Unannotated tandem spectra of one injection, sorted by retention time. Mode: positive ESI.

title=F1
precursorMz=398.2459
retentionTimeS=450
#mass/charge, abundance
184.0728, 2
283.1942, 1
301.2034, 2
311.1888, 4
329.2030, 3
337.2049, 5
347.2070, 2
396.2299, 2
398.2448, 100

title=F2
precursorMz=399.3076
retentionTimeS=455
#mass/charge, abundance
86.0984, 1
125.0005, 1
157.1024, 1
175.0147, 1
184.0728, 2
185.0694, 1
190.9625, 1
217.1042, 1
242.1577, 1
264.2714, 1
311.1855, 1
311.3007, 1
319.1934, 1
329.1990, 1
337.2047, 3
338.2056, 1
351.2883, 1
355.2181, 1
399.3083, 100

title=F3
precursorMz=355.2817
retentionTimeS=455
#mass/charge, abundance
95.0879, 4
124.9999, 5
184.0736, 35
185.0785, 4
264.2674, 17
265.2723, 10
317.1753, 3
355.2813, 100

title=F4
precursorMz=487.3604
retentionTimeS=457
#mass/charge, abundance
180.9571, 4
184.0761, 6
198.9674, 2
216.9775, 4
248.1459, 2
252.1533, 2
258.0418, 4
264.2695, 5
362.2571, 6
362.7614, 5
371.2607, 10
371.7635, 4
380.2690, 4
380.7703, 2
487.3600, 100

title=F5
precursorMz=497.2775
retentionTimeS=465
#mass/charge, abundance
158.9650, 5
184.0736, 13
264.2716, 4
362.2657, 6
380.2695, 4
437.1956, 4
441.2166, 25
442.2198, 4
443.2324, 4
497.2779, 100

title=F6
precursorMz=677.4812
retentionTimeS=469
#mass/charge, abundance
184.0722, 17
185.0755, 1
677.4828, 100

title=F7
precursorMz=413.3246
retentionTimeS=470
#mass/charge, abundance
136.9308, 3
216.9772, 6
258.0354, 3
264.2684, 5
311.2943, 28
312.2973, 7
331.2174, 4
362.2629, 6
367.1951, 18
368.1944, 5
371.2635, 5
371.7699, 6
385.2026, 3
410.2437, 4
411.2455, 4
413.3237, 100

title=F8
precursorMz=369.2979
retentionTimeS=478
#mass/charge, abundance
264.2713, 4
311.2946, 73
312.2954, 14
369.2979, 100

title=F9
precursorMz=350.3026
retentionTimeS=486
#mass/charge, abundance
82.0652, 3
86.0969, 6
125.0005, 16
184.0730, 100
185.0764, 5
256.2643, 5
264.2690, 71
265.2695, 11
350.3030, 6

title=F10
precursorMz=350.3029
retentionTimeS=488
#mass/charge, abundance
86.0979, 9
125.0003, 12
184.0724, 100
185.0757, 4
264.2676, 65
265.2728, 10

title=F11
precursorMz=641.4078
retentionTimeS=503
#mass/charge, abundance
184.0769, 1
301.2118, 2
505.2717, 2
559.4241, 2
638.3817, 3
639.3934, 21
641.4072, 100

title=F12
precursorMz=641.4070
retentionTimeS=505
#mass/charge, abundance
184.0722, 2
371.2652, 2
506.2760, 1
573.3107, 1
638.3590, 1
638.4626, 1
639.3903, 20
641.4079, 100

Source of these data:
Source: Mus musculus
Mass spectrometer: impact
Preparation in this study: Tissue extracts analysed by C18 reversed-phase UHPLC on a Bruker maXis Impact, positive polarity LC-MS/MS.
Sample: method: C18 RP-UHPLC positive maXis Impact; material: cervix
